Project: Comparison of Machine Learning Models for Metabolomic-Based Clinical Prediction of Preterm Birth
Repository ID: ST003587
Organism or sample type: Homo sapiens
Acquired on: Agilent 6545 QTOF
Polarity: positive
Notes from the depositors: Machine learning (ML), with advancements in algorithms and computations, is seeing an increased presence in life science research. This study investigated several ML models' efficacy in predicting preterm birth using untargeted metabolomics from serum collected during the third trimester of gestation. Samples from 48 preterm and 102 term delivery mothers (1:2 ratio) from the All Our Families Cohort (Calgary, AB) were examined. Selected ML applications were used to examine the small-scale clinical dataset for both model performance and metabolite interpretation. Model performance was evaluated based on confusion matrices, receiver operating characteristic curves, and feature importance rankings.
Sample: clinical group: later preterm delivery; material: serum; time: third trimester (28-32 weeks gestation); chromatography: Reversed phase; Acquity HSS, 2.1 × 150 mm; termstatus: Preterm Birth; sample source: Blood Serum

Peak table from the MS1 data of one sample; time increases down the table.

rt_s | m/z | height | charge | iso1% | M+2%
75 | 206.138 | 9.2e2 | - | - | -
75 | 293.169 | 9.2e2 | - | - | -
75 | 162.076 | 8.9e2 | - | - | -
75 | 284.169 | 8.5e2 | - | - | -
75 | 308.132 | 8.2e2 | - | - | -
75 | 56.049 | 6.7e2 | - | - | -
75 | 386.200 | 6.6e2 | - | - | -
75 | 142.086 | 6.5e2 | - | - | -
75 | 381.135 | 6.5e2 | - | - | -
75 | 128.106 | 6.4e2 | - | - | -
75 | 211.068 | 6.1e2 | - | - | -
75 | 236.111 | 5.8e2 | - | - | -
75 | 172.133 | 5.5e2 | - | - | -
75 | 69.069 | 5.5e2 | - | - | -
75 | 232.117 | 4.2e3 | - | - | -
75 | 113.107 | 4.1e3 | - | - | -
75 | 276.216 | 4.1e3 | 1 | 13 | -
75 | 344.132 | 4.0e3 | 1 | 15 | -
75 | 302.120 | 3.9e3 | 1 | 14 | -
75 | 199.115 | 3.3e3 | - | - | -
75 | 204.122 | 3.1e3 | - | - | -
75 | 166.085 | 2.9e3 | - | - | -
75 | 104.052 | 2.7e3 | - | - | -
75 | 208.153 | 2.5e3 | - | - | -
75 | 244.126 | 2.2e3 | - | - | -
75 | 299.195 | 2.1e3 | 1 | 17 | -
75 | 128.070 | 2.0e3 | - | - | -
75 | 216.122 | 1.9e3 | - | - | -
75 | 215.138 | 1.7e3 | - | - | -
75 | 159.063 | 1.7e3 | - | - | -
75 | 305.083 | 1.6e3 | 1 | 21 | -
75 | 153.040 | 1.5e3 | - | - | -
75 | 318.078 | 1.5e3 | - | - | -
75 | 259.128 | 1.5e3 | - | - | -
75 | 236.998 | 1.5e3 | - | - | -
75 | 234.097 | 1.3e3 | - | - | -
75 | 206.102 | 1.3e3 | - | - | -
75 | 190.053 | 1.2e3 | - | - | -
75 | 156.101 | 1.2e3 | - | - | -
75 | 174.150 | 1.2e3 | - | - | -
75 | 288.144 | 1.1e3 | - | - | -
75 | 246.097 | 1.1e3 | - | - | -
75 | 114.054 | 1.1e3 | - | - | -
75 | 267.057 | 1.1e3 | - | - | -
75 | 102.055 | 1.0e3 | - | - | -
75 | 138.090 | 1.0e3 | - | - | -
75 | 326.122 | 1.0e3 | - | - | -
75 | 298.180 | 1.0e3 | - | - | -
75 | 113.033 | 9.8e2 | - | - | -
75 | 315.190 | 9.7e2 | - | - | -
75 | 146.091 | 9.5e2 | - | - | -
75 | 269.185 | 9.4e2 | - | - | -
75 | 184.107 | 8.9e2 | - | - | -
75 | 293.242 | 8.8e2 | - | - | -
75 | 281.184 | 8.7e2 | - | - | -
75 | 116.106 | 8.5e2 | - | - | -
75 | 231.046 | 8.4e2 | - | - | -
75 | 200.125 | 8.3e2 | - | - | -
75 | 222.130 | 8.1e2 | - | - | -
75 | 89.070 | 8.0e2 | - | - | -
75 | 84.044 | 7.9e2 | - | - | -
75 | 158.081 | 7.8e2 | - | - | -
75 | 297.012 | 7.4e2 | - | - | -
75 | 176.127 | 7.3e2 | - | - | -
75 | 132.065 | 7.2e2 | - | - | -
75 | 337.145 | 6.7e2 | - | - | -
75 | 226.106 | 6.7e2 | - | - | -
75 | 104.070 | 6.5e2 | - | - | -
75 | 114.091 | 6.4e2 | - | - | -
75 | 201.122 | 6.2e2 | - | - | -
75 | 243.135 | 6.1e2 | - | - | -
75 | 181.051 | 6.1e2 | - | - | -
75 | 246.134 | 6.0e2 | - | - | -
75 | 268.959 | 5.8e2 | - | - | -
75 | 339.174 | 5.7e2 | - | - | -
75 | 152.106 | 5.7e2 | - | - | -
75 | 261.143 | 5.5e2 | - | - | -
75 | 95.049 | 3.8e3 | - | - | -
75 | 180.101 | 2.8e3 | - | - | -
75 | 176.091 | 2.5e3 | - | - | -
75 | 156.137 | 2.4e3 | - | - | -
75 | 124.075 | 1.7e3 | - | - | -
75 | 230.138 | 1.5e3 | - | - | -
75 | 214.106 | 1.5e3 | - | - | -
75 | 203.138 | 1.5e3 | - | - | -
75 | 152.069 | 1.5e3 | - | - | -
75 | 312.110 | 1.4e3 | - | - | -
75 | 153.064 | 1.4e3 | - | - | -
75 | 247.128 | 1.3e3 | - | - | -
75 | 139.074 | 1.2e3 | - | - | -
75 | 174.153 | 1.0e3 | - | - | -
75 | 400.215 | 1.0e3 | - | - | -
75 | 318.118 | 9.9e2 | - | - | -
75 | 228.122 | 9.8e2 | - | - | -
75 | 191.019 | 9.8e2 | - | - | -
75 | 110.059 | 9.6e2 | - | - | -
75 | 160.106 | 9.6e2 | - | - | -
75 | 227.138 | 9.3e2 | - | - | -
75 | 143.117 | 9.2e2 | - | - | -
75 | 234.132 | 9.1e2 | - | - | -
75 | 210.110 | 8.9e2 | - | - | -
75 | 102.127 | 8.9e2 | - | - | -
75 | 214.123 | 8.8e2 | - | - | -
75 | 248.112 | 8.8e2 | - | - | -
75 | 224.088 | 8.7e2 | - | - | -
75 | 256.030 | 8.5e2 | - | - | -
75 | 191.138 | 8.4e2 | - | - | -
75 | 227.102 | 8.3e2 | - | - | -
75 | 268.138 | 7.9e2 | - | - | -
75 | 323.183 | 7.5e2 | - | - | -
75 | 282.117 | 6.5e2 | - | - | -
75 | 277.088 | 6.0e2 | - | - | -
75 | 388.228 | 5.9e2 | - | - | -
75 | 309.165 | 5.8e2 | - | - | -
75 | 231.138 | 5.7e2 | - | - | -
75 | 204.086 | 5.5e2 | - | - | -
76 | 242.099 | 2.5e3 | - | - | -
76 | 247.078 | 1.6e3 | - | - | -
76 | 307.185 | 1.3e3 | - | - | -
76 | 244.080 | 1.1e3 | - | - | -
76 | 217.098 | 1.0e3 | - | - | -
76 | 175.112 | 9.3e2 | - | - | -
76 | 242.137 | 9.2e2 | - | - | -
76 | 124.086 | 8.0e2 | - | - | -
76 | 170.079 | 7.8e2 | - | - | -
76 | 98.096 | 7.8e2 | - | - | -
76 | 252.987 | 7.6e2 | - | - | -
76 | 250.127 | 6.3e2 | - | - | -
76 | 324.164 | 6.0e2 | - | - | -
76 | 233.981 | 5.8e2 | - | - | -
76 | 305.119 | 1.2e3 | - | - | -
76 | 196.097 | 1.1e3 | - | - | -
76 | 103.995 | 9.3e2 | - | - | -
76 | 224.127 | 8.8e2 | - | - | -
76 | 124.046 | 7.4e2 | - | - | -
76 | 146.081 | 7.1e2 | - | - | -
76 | 115.075 | 6.1e2 | - | - | -
76 | 282.094 | 5.7e2 | - | - | -
76 | 229.068 | 4.3e3 | - | - | -
76 | 213.036 | 3.5e3 | 1 | 10 | -
76 | 241.154 | 3.3e3 | 1 | 22 | -
76 | 174.991 | 2.5e3 | - | - | -
76 | 184.058 | 1.8e3 | - | - | -
76 | 273.093 | 1.6e3 | - | - | -
76 | 258.132 | 1.4e3 | - | - | -
76 | 254.100 | 8.2e2 | - | - | -
76 | 263.109 | 7.4e2 | - | - | -
77 | 231.083 | 3.6e3 | 1 | 11 | -
77 | 233.099 | 1.7e3 | - | - | -
77 | 327.190 | 1.5e3 | 1 | 26 | -
77 | 365.140 | 1.1e3 | - | - | -
77 | 275.109 | 9.6e2 | - | - | -
77 | 226.068 | 9.1e2 | - | - | -
77 | 323.027 | 6.1e2 | - | - | -
77 | 245.099 | 2.2e3 | - | - | -
77 | 150.018 | 1.8e3 | - | - | -
77 | 228.084 | 1.7e3 | - | - | -
77 | 320.157 | 1.5e3 | - | - | -
77 | 124.507 | 1.3e3 | - | - | -
77 | 172.040 | 1.2e3 | - | - | -
77 | 240.998 | 9.2e2 | - | - | -
77 | 162.017 | 8.2e2 | - | - | -
77 | 145.021 | 5.8e2 | - | - | -
77 | 130.526 | 5.8e2 | - | - | -
77 | 261.093 | 2.8e3 | 1 | 23 | -
77 | 170.012 | 1.5e3 | - | - | -
77 | 143.032 | 1.3e3 | - | - | -
77 | 110.974 | 9.9e2 | - | - | -
77 | 175.048 | 8.5e2 | - | - | -
78 | 200.089 | 3.3e3 | - | - | -
78 | 159.027 | 3.3e3 | 1 | 8 | -
78 | 221.032 | 2.8e3 | - | - | -
78 | 146.117 | 8.3e2 | - | - | -
78 | 176.029 | 1.3e3 | - | - | -
78 | 172.059 | 1.3e3 | - | - | -
79 | 132.076 | 6.1e2 | - | - | -
79 | 201.072 | 1.5e3 | - | - | -
79 | 168.063 | 9.2e2 | - | - | -
79 | 193.973 | 2.0e3 | - | - | -
80 | 234.999 | 1.6e3 | - | - | -
80 | 173.078 | 4.0e3 | - | - | -
80 | 243.083 | 3.3e3 | - | - | -
80 | 244.993 | 2.9e3 | - | - | -
80 | 167.079 | 1.3e3 | - | - | -
80 | 290.090 | 7.4e2 | - | - | -
80 | 357.006 | 6.2e2 | - | - | -
81 | 241.068 | 6.3e2 | - | - | -
81 | 94.504 | 6.0e2 | - | - | -
81 | 337.040 | 1.1e3 | - | - | -
81 | 188.000 | 9.3e2 | - | - | -
81 | 64.977 | 5.7e2 | - | - | -
82 | 86.517 | 1.7e3 | - | - | -
82 | 112.530 | 6.4e2 | - | - | -
82 | 215.088 | 2.3e3 | - | - | -
82 | 137.019 | 7.8e2 | - | - | -
82 | 175.058 | 6.8e2 | - | - | -
82 | 191.971 | 5.8e2 | - | - | -
83 | 66.004 | 1.4e3 | - | - | -
86 | 156.981 | 5.6e2 | - | - | -
88 | 232.025 | 6.1e2 | - | - | -
89 | 216.054 | 1.2e3 | - | - | -
89 | 376.087 | 5.5e2 | - | - | -
89 | 249.027 | 8.8e2 | - | - | -
89 | 162.997 | 6.9e2 | - | - | -
89 | 250.104 | 5.6e2 | - | - | -
91 | 154.083 | 1.8e3 | - | - | -
91 | 176.066 | 3.7e3 | - | - | -
91 | 212.089 | 1.0e3 | - | - | -
91 | 191.023 | 1.0e3 | - | - | -
93 | 189.007 | 2.3e3 | - | - | -
93 | 235.048 | 1.8e3 | - | - | -
93 | 163.047 | 1.4e3 | - | - | -
93 | 176.051 | 7.7e2 | - | - | -
94 | 86.060 | 9.4e2 | - | - | -
94 | 252.089 | 6.2e2 | - | - | -
94 | 148.096 | 8.5e2 | - | - | -
94 | 260.112 | 7.7e2 | - | - | -
94 | 109.076 | 2.9e3 | 1 | 10 | -
95 | 170.078 | 1.5e3 | - | - | -
96 | 200.061 | 7.5e2 | - | - | -
96 | 138.052 | 1.1e3 | - | - | -
97 | 97.969 | 1.3e3 | - | - | -
98 | 193.997 | 1.6e3 | - | - | -
98 | 88.932 | 1.1e3 | - | - | -
98 | 181.025 | 9.7e2 | - | - | -
99 | 241.068 | 1.5e3 | - | - | -
100 | 186.056 | 5.7e2 | - | - | -
100 | 200.127 | 2.1e3 | 1 | 15 | -
100 | 204.123 | 1.9e3 | - | - | -
100 | 156.063 | 6.1e2 | - | - | -
100 | 222.110 | 5.7e2 | - | - | -
100 | 150.052 | 1.0e3 | - | - | -
101 | 189.073 | 3.2e3 | - | - | -
101 | 187.058 | 2.9e3 | - | - | -
101 | 182.985 | 1.5e3 | - | - | -
101 | 261.093 | 1.0e3 | - | - | -
102 | 185.078 | 1.5e3 | - | - | -
102 | 171.062 | 1.7e3 | - | - | -
102 | 88.076 | 9.6e2 | - | - | -
102 | 175.059 | 3.5e3 | - | - | -
102 | 165.063 | 8.1e2 | - | - | -
102 | 136.526 | 6.7e2 | - | - | -
102 | 129.065 | 6.0e2 | - | - | -
103 | 237.034 | 1.5e3 | - | - | -
103 | 146.117 | 1.1e3 | - | - | -
103 | 162.036 | 1.5e3 | - | - | -
103 | 167.079 | 1.5e3 | - | - | -
103 | 98.025 | 6.1e2 | - | - | -
103 | 116.012 | 1.8e3 | - | - | -
103 | 323.064 | 6.2e2 | - | - | -
104 | 213.073 | 3.9e3 | - | - | -
104 | 122.964 | 1.7e3 | - | - | -
105 | 184.058 | 3.9e3 | 1 | 7 | -
105 | 238.105 | 7.4e2 | - | - | -
105 | 155.068 | 1.6e3 | - | - | -
105 | 212.089 | 1.1e3 | - | - | -
105 | 197.078 | 7.4e2 | - | - | -
106 | 203.139 | 3.6e3 | - | - | -
106 | 216.124 | 1.6e3 | - | - | -
106 | 133.051 | 1.4e3 | - | - | -
106 | 87.028 | 8.5e2 | - | - | -
106 | 277.094 | 6.9e2 | - | - | -
107 | 219.053 | 1.3e3 | - | - | -
107 | 69.515 | 1.1e3 | - | - | -
107 | 107.541 | 9.6e2 | - | - | -
107 | 190.107 | 8.8e2 | - | - | -
107 | 227.978 | 7.1e2 | - | - | -
107 | 281.054 | 6.7e2 | - | - | -
107 | 233.059 | 6.1e2 | - | - | -
107 | 275.047 | 4.1e3 | - | - | -
107 | 97.991 | 2.7e3 | - | - | -
107 | 190.045 | 2.0e3 | - | - | -
107 | 253.066 | 1.0e3 | - | - | -
107 | 337.017 | 9.6e2 | - | - | -
107 | 205.997 | 8.5e2 | - | - | -
107 | 310.056 | 8.0e2 | - | - | -
107 | 401.075 | 7.2e2 | - | - | -
107 | 515.070 | 6.9e2 | - | - | -
107 | 262.012 | 6.9e2 | - | - | -
107 | 226.960 | 5.6e2 | - | - | -
107 | 104.026 | 5.6e2 | - | - | -
107 | 395.058 | 4.3e3 | 1 | 13 | -
107 | 166.017 | 3.8e3 | - | - | -
107 | 184.028 | 2.9e3 | - | - | -
107 | 293.053 | 2.7e3 | - | - | -
107 | 69.033 | 1.7e3 | - | - | -
107 | 210.989 | 1.7e3 | - | - | -
107 | 181.989 | 1.5e3 | - | - | -
107 | 109.023 | 1.3e3 | - | - | -
107 | 373.077 | 1.2e3 | - | - | -
107 | 354.007 | 8.5e2 | - | - | -
107 | 320.025 | 7.4e2 | - | - | -
107 | 170.996 | 7.1e2 | - | - | -
108 | 154.047 | 3.8e3 | - | - | -
108 | 131.001 | 3.4e3 | - | - | -
108 | 275.109 | 1.6e3 | - | - | -
108 | 56.964 | 1.5e3 | - | - | -
108 | 284.112 | 1.4e3 | - | - | -
108 | 351.095 | 1.2e3 | - | - | -
108 | 299.106 | 1.2e3 | - | - | -
108 | 521.087 | 1.1e3 | - | - | -
108 | 288.074 | 9.6e2 | - | - | -
108 | 303.035 | 9.6e2 | - | - | -
108 | 225.054 | 9.1e2 | - | - | -
108 | 241.026 | 8.3e2 | - | - | -
108 | 126.530 | 7.7e2 | - | - | -
108 | 343.033 | 7.6e2 | - | - | -
108 | 127.036 | 7.2e2 | - | - | -
108 | 98.014 | 6.6e2 | - | - | -
108 | 389.042 | 6.6e2 | - | - | -
108 | 217.038 | 6.4e2 | - | - | -
108 | 211.027 | 6.3e2 | - | - | -
108 | 480.035 | 6.2e2 | - | - | -
108 | 130.047 | 5.7e2 | - | - | -
108 | 169.025 | 5.5e2 | - | - | -
108 | 293.089 | 3.2e3 | 1 | 12 | -
108 | 72.937 | 2.5e3 | - | - | -
108 | 361.077 | 2.0e3 | - | - | -
108 | 143.001 | 1.2e3 | - | - | -
108 | 339.095 | 6.7e2 | - | - | -
108 | 89.059 | 6.2e2 | - | - | -
108 | 252.038 | 1.2e3 | - | - | -
108 | 230.033 | 7.5e2 | - | - | -
109 | 151.096 | 3.7e3 | - | - | -
109 | 419.118 | 6.4e2 | - | - | -
109 | 163.514 | 5.6e2 | - | - | -
109 | 168.123 | 7.4e2 | - | - | -
109 | 201.073 | 1.3e3 | - | - | -
109 | 169.058 | 1.1e3 | - | - | -
110 | 141.049 | 6.1e2 | - | - | -
111 | 255.083 | 3.0e3 | 1 | 14 | -
111 | 176.127 | 1.5e3 | - | - | -
111 | 293.146 | 7.1e2 | - | - | -
113 | 223.105 | 2.4e3 | 1 | 13 | -
113 | 152.068 | 2.1e3 | - | - | -
113 | 143.067 | 3.0e3 | - | - | -
113 | 157.047 | 1.0e3 | - | - | -
113 | 303.103 | 7.8e2 | - | - | -
113 | 210.073 | 8.2e2 | - | - | -
114 | 116.016 | 3.3e3 | - | - | -
114 | 137.998 | 1.3e3 | - | - | -
115 | 235.034 | 3.0e3 | - | - | -
115 | 220.100 | 6.5e2 | - | - | -
115 | 202.107 | 7.5e2 | - | - | -
115 | 90.091 | 1.5e3 | - | - | -
115 | 406.166 | 6.6e2 | - | - | -
115 | 99.033 | 5.8e2 | - | - | -
116 | 78.520 | 6.3e2 | - | - | -
116 | 102.014 | 5.6e2 | - | - | -
116 | 231.083 | 4.3e3 | 1 | 8 | -
116 | 184.058 | 1.7e3 | - | - | -
116 | 171.020 | 1.5e3 | - | - | -
116 | 184.094 | 9.3e2 | - | - | -
117 | 227.052 | 8.5e2 | - | - | -
117 | 223.082 | 1.3e3 | - | - | -
117 | 181.058 | 9.2e2 | - | - | -
117 | 418.191 | 7.8e2 | - | - | -
117 | 249.096 | 6.0e2 | - | - | -
118 | 315.041 | 7.3e2 | - | - | -
118 | 141.022 | 5.5e2 | - | - | -
118 | 141.071 | 2.2e3 | - | - | -
118 | 245.062 | 1.3e3 | - | - | -
118 | 113.523 | 3.0e3 | - | - | -
118 | 172.133 | 1.2e3 | - | - | -
118 | 226.038 | 7.5e2 | - | - | -
118 | 359.067 | 7.5e2 | - | - | -
118 | 225.073 | 6.3e2 | - | - | -
119 | 204.123 | 3.8e3 | 1 | 11 | -
119 | 166.039 | 1.3e3 | - | - | -
119 | 277.058 | 8.0e2 | - | - | -
119 | 159.076 | 6.4e2 | - | - | -
119 | 217.038 | 6.0e2 | - | - | -
119 | 139.033 | 2.7e3 | - | - | -
119 | 167.002 | 2.0e3 | - | - | -
119 | 100.075 | 1.7e3 | - | - | -
119 | 242.010 | 6.2e2 | - | - | -
119 | 87.924 | 6.1e2 | - | - | -
119 | 93.010 | 1.5e3 | - | - | -
119 | 231.017 | 1.4e3 | - | - | -
120 | 212.089 | 3.2e3 | - | - | -
120 | 256.115 | 5.6e2 | - | - | -
120 | 182.078 | 1.6e3 | - | - | -
120 | 261.058 | 6.6e2 | - | - | -
121 | 239.076 | 1.7e3 | - | - | -
121 | 159.529 | 8.1e2 | - | - | -
121 | 253.117 | 6.8e2 | - | - | -
121 | 154.047 | 2.4e3 | - | - | -
121 | 273.093 | 7.4e2 | - | - | -
122 | 183.062 | 1.2e3 | - | - | -
122 | 106.004 | 8.1e2 | - | - | -
122 | 162.997 | 6.2e2 | - | - | -
123 | 275.109 | 1.0e3 | - | - | -
123 | 195.063 | 6.0e2 | - | - | -
123 | 262.127 | 1.7e3 | - | - | -
123 | 83.085 | 6.0e2 | - | - | -
125 | 188.128 | 1.2e3 | - | - | -
125 | 159.065 | 7.2e2 | - | - | -
125 | 104.008 | 1.1e3 | - | - | -
125 | 180.062 | 5.5e2 | - | - | -
126 | 122.096 | 1.1e3 | - | - | -
